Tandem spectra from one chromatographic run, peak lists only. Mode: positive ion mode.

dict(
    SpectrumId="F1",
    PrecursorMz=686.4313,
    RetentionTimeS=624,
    peak_list=[(668.614,1000),(387.345,334),(403.364,155),(386.341,155),(385.330,130),(384.328,122),(402.357,120),(404.373,117),(401.352,79),(669.619,73),(669.647,52)]
)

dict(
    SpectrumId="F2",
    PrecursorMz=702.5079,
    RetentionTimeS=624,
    peak_list=[(666.599,1000),(667.613,356),(385.331,312),(384.327,299),(402.357,259),(684.612,216),(401.354,162),(386.344,133),(685.620,129),(403.370,49),(639.579,44)]
)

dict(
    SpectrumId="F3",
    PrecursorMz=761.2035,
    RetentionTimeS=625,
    peak_list=[(666.603,1000),(702.616,281),(684.607,279),(754.557,231),(401.354,138),(665.602,121),(384.320,102),(385.326,80),(665.572,77),(371.095,65),(402.370,60),(402.350,60),(754.512,57),(355.069,56),(701.627,50),(702.646,49),(385.343,44)]
)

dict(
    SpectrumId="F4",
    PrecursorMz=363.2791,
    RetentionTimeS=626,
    peak_list=[(363.276,1000),(186.128,649),(146.093,121),(171.100,68),(321.222,62),(170.099,57),(130.064,50),(118.066,47),(134.094,40),(144.080,31),(131.076,30),(251.050,28),(106.070,27)]
)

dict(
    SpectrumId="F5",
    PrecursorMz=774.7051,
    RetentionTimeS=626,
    peak_list=[(667.618,1000),(774.703,365),(685.620,251),(384.326,247),(386.343,218),(401.351,212),(74.097,135),(403.359,122),(710.608,121),(701.599,107),(683.604,106),(669.599,78),(665.600,78),(90.093,67),(395.375,60),(707.637,54),(685.657,53),(665.626,52),(105.072,41)]
)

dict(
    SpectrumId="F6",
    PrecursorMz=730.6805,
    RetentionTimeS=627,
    peak_list=[(667.612,1000),(386.342,358),(685.625,333),(384.326,237),(401.353,217),(707.601,182),(403.368,173),(730.682,123)]
)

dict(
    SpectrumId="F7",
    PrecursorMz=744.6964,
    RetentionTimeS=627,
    peak_list=[(667.613,1000),(685.624,351),(386.343,350),(384.327,190),(744.693,159),(403.368,158),(401.356,121)]
)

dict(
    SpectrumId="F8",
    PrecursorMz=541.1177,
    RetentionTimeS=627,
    peak_list=[(541.118,1000),(281.049,288),(147.065,129),(326.967,118),(284.048,106),(248.988,95),(524.139,90),(265.017,87),(283.048,77),(508.097,58),(207.032,54),(286.050,50),(73.050,46),(331.962,38),(344.973,37),(341.018,37),(418.047,36),(420.026,30),(149.064,28),(330.961,25),(324.988,25),(266.985,24),(282.052,24),(285.054,23),(508.113,22),(221.080,22),(148.065,22),(149.049,22),(506.433,18),(222.083,15),(221.088,15),(342.995,15),(523.479,14),(150.066,12)]
)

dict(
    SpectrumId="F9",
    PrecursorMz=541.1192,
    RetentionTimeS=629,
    peak_list=[(541.125,1000),(281.053,230),(147.066,101),(283.050,96),(265.024,80),(326.967,79),(508.104,75),(285.046,72),(524.136,51),(284.044,47),(248.996,42),(207.032,38),(282.057,37),(419.042,35),(284.060,34),(420.035,32),(299.067,31),(286.052,28),(73.050,27),(149.046,23),(346.010,22),(341.016,22),(344.014,21),(149.063,20),(331.965,19),(209.025,17),(224.087,16),(418.020,15),(418.051,12),(286.035,12),(210.036,11),(302.077,10),(148.064,10),(330.972,10),(418.042,10),(399.019,10)]
)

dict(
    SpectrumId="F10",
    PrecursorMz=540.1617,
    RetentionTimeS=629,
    peak_list=[(283.049,1000),(285.044,550),(507.104,404),(284.050,363),(523.141,284),(419.034,278),(281.049,254),(328.965,211),(282.050,207),(147.067,205),(149.064,175),(330.958,168),(344.019,115),(540.156,100),(522.480,95),(343.016,95),(329.958,87),(148.064,77),(223.087,76),(207.032,67),(417.021,65),(417.041,65),(418.044,56),(269.015,55),(73.048,54),(327.968,52),(209.030,51),(268.015,50),(267.018,50),(329.974,49),(250.985,46),(342.021,44),(299.064,44),(151.058,43)]
)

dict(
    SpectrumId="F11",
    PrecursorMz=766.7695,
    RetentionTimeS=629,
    peak_list=[(724.603,1000),(647.641,563),(102.128,417),(381.379,326),(665.670,296),(649.648,280),(383.399,248),(667.669,179),(707.594,152),(708.595,152),(667.699,148),(708.638,95),(364.356,91),(647.688,91),(725.595,90),(366.372,55),(648.661,55),(749.620,52)]
)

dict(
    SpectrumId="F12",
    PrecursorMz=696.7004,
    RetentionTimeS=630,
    peak_list=[(383.404,1000),(381.387,847),(647.640,688),(678.601,285),(366.377,217),(364.366,209),(665.648,206),(100.114,172),(660.600,170),(647.603,138),(507.471,125),(647.675,80),(665.688,54),(643.601,53),(637.621,53),(117.139,49),(516.496,48),(333.317,48),(276.272,46)]
)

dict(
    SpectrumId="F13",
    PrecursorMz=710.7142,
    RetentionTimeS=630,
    peak_list=[(647.645,1000),(665.655,604),(383.398,171),(381.387,135),(366.374,55),(364.359,45)]
)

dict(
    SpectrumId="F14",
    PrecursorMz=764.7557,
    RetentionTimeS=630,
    peak_list=[(647.640,1000),(665.641,447),(383.396,208),(381.383,141),(707.596,104),(366.370,63),(710.611,63),(364.354,54),(100.112,41)]
)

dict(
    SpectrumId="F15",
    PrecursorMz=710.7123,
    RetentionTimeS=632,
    peak_list=[(647.638,1000),(665.650,659),(708.606,199),(383.398,179),(381.378,135),(364.359,48),(100.113,44),(366.374,41)]
)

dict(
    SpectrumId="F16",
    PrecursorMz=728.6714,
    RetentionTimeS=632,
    peak_list=[(383.400,1000),(647.637,808),(381.382,762),(710.546,688),(665.642,667),(693.646,578),(665.590,532),(710.596,512),(384.323,442),(530.480,352),(711.654,336),(693.605,333),(548.498,312),(683.684,278),(276.267,265),(512.477,240),(683.633,226),(381.409,182),(364.355,178),(710.621,176),(647.657,168),(131.092,160),(401.340,160),(711.534,142),(710.651,141),(674.602,138),(529.497,138),(647.605,135),(546.489,124),(277.272,122),(100.112,120),(429.375,110),(711.626,106),(710.485,106),(710.521,106),(252.237,106)]
)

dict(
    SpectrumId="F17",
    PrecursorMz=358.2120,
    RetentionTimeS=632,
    peak_list=[(80.051,1000),(46.068,266),(341.082,218)]
)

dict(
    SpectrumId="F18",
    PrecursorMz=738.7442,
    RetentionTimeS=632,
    peak_list=[(647.643,1000),(736.524,521),(665.658,516),(383.407,87),(736.561,79),(366.363,64),(381.381,61),(74.096,48),(100.113,42)]
)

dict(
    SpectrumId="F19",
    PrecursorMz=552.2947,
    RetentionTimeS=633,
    peak_list=[(163.078,1000),(133.066,912),(552.290,647),(107.052,462),(145.066,434),(193.086,349),(189.089,336),(147.082,334),(121.065,293),(295.135,244),(325.140,241),(177.093,229),(119.050,223),(159.082,198),(219.115,187),(119.088,172),(251.115,150),(343.156,146),(105.070,145),(91.058,143),(135.077,137),(171.079,134),(269.119,129),(161.063,120),(291.134,107),(475.237,103),(239.108,97),(231.140,96),(207.098,91),(327.174,85),(289.138,80),(149.059,77),(517.243,72),(211.074,69),(201.083,67),(169.084,61)]
)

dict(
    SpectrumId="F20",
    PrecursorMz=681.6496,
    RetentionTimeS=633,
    peak_list=[(645.621,1000),(681.643,439),(381.380,415),(663.630,249),(364.358,65),(100.112,51)]
)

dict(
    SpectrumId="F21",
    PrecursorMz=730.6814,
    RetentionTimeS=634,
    peak_list=[(667.613,1000),(685.623,371),(386.343,344),(723.597,234),(384.329,231),(403.370,185),(401.351,143),(730.680,114)]
)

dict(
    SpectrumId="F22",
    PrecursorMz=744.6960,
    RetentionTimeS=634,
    peak_list=[(667.611,1000),(386.342,342),(685.623,313),(401.351,135),(744.699,133),(403.367,132),(384.326,130),(547.470,77)]
)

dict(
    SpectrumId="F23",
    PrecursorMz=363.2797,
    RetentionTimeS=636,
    peak_list=[(363.277,1000),(186.127,375),(171.110,129),(146.098,116),(170.098,73),(131.074,73),(346.165,38),(321.243,36),(162.128,32),(120.079,28),(176.143,27),(111.046,27),(156.079,25),(346.145,24),(186.159,21),(144.084,18),(188.143,17),(55.059,15)]
)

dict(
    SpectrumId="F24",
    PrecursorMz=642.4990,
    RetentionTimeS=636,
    peak_list=[(563.456,1000),(360.325,634),(318.278,298),(276.233,268),(80.052,88),(381.287,46),(339.244,43),(297.190,41)]
)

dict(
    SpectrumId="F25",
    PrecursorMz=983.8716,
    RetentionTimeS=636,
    peak_list=[(983.871,1000),(665.593,642),(965.866,193),(401.352,133),(384.323,80),(276.234,66),(947.890,48),(683.607,35),(318.277,32),(667.592,29)]
)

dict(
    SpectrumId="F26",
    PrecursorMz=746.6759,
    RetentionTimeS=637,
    peak_list=[(665.596,1000),(701.617,498),(723.603,390),(384.328,303),(401.354,277),(683.609,230),(669.616,84),(746.687,66)]
)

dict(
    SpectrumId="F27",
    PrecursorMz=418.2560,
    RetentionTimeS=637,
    peak_list=[(401.213,1000),(201.112,846),(46.069,449),(111.046,377),(329.161,374),(129.058,309),(183.106,206),(401.361,175),(311.147,115),(147.062,106),(83.053,99),(55.057,81),(119.048,71),(107.070,45)]
)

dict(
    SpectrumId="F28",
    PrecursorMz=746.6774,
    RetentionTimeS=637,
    peak_list=[(665.597,1000),(701.619,500),(384.327,360),(401.353,288),(683.607,197),(645.625,111),(381.384,108),(669.618,66),(746.686,57),(355.303,56)]
)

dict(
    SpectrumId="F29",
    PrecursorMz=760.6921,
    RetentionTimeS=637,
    peak_list=[(665.595,1000),(384.324,513),(701.609,327),(401.353,310),(683.611,232),(701.632,209),(701.567,57),(355.303,53),(395.366,49)]
)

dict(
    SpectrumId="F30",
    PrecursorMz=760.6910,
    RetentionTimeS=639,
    peak_list=[(665.599,1000),(701.619,518),(401.353,328),(384.328,302),(683.607,246),(760.693,107),(355.299,55),(395.367,47)]
)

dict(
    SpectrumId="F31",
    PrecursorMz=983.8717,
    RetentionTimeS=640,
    peak_list=[(665.597,1000),(983.861,741),(401.355,148),(384.325,122),(401.337,110),(683.598,89),(965.869,69),(947.838,64),(664.558,64),(947.860,60),(965.827,49),(384.309,48)]
)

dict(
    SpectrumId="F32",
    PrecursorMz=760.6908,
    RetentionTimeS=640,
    peak_list=[(665.600,1000),(701.619,490),(683.604,301),(384.326,295),(401.353,268),(760.691,125),(355.299,43)]
)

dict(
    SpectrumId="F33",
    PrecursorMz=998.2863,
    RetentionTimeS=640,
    peak_list=[(998.285,1000),(371.102,811),(355.071,631),(445.122,434),(429.081,370),(503.106,351),(384.331,249),(341.016,242),(281.051,223),(963.232,214),(963.262,193),(665.596,144),(981.838,141),(401.349,125),(519.125,98),(223.064,96),(981.900,75),(147.063,68),(429.106,63),(266.997,60),(665.568,56),(297.085,52),(663.555,50),(355.096,50),(981.884,47),(355.294,45),(668.622,45),(577.102,41),(355.104,41),(295.114,37),(663.587,33)]
)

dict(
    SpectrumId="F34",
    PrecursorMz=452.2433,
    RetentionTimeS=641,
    peak_list=[(80.051,1000),(134.068,106),(133.071,105),(89.059,86),(107.054,63)]
)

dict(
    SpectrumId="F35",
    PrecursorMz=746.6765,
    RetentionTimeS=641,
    peak_list=[(665.598,1000),(701.618,567),(384.326,364),(401.354,297),(683.610,229),(746.670,130),(669.630,52),(355.304,41)]
)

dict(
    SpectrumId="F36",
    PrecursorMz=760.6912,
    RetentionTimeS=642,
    peak_list=[(665.595,1000),(701.617,495),(401.353,333),(384.327,315),(683.605,218),(395.375,47),(367.305,45)]
)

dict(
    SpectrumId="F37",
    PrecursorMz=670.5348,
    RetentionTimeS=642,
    peak_list=[(653.502,1000),(635.490,967),(413.302,332),(395.289,162),(308.255,143),(280.260,137),(388.347,129),(652.607,125),(326.277,118),(548.463,115),(635.537,82),(145.062,79),(145.054,59),(121.103,54),(387.339,48),(652.578,42),(607.458,40)]
)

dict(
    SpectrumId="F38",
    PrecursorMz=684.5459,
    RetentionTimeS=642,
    peak_list=[(666.598,1000),(384.323,333),(666.637,309),(667.613,296),(667.583,257),(648.638,202),(402.367,190),(386.349,185),(385.334,176),(131.085,171),(401.343,150),(401.358,150),(648.663,127),(666.671,116),(646.626,102),(648.616,101),(122.099,83),(402.349,80),(383.395,78),(665.578,77),(430.092,62),(337.287,55),(667.638,52),(105.067,51),(117.069,43)]
)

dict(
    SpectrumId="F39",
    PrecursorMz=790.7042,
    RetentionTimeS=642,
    peak_list=[(701.626,1000),(665.595,974),(790.693,683),(745.365,147),(683.606,141),(106.086,111),(83.089,74),(401.337,54)]
)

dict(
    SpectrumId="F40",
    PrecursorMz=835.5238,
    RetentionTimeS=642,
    peak_list=[(750.539,1000),(800.633,45)]
)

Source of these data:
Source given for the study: unidentified soil organisms
MS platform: TripleTOF 5600
Method: positive mode, TripleTOF 5600
Material: soil
Data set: Nitrogen deposition soil samples
MassIVE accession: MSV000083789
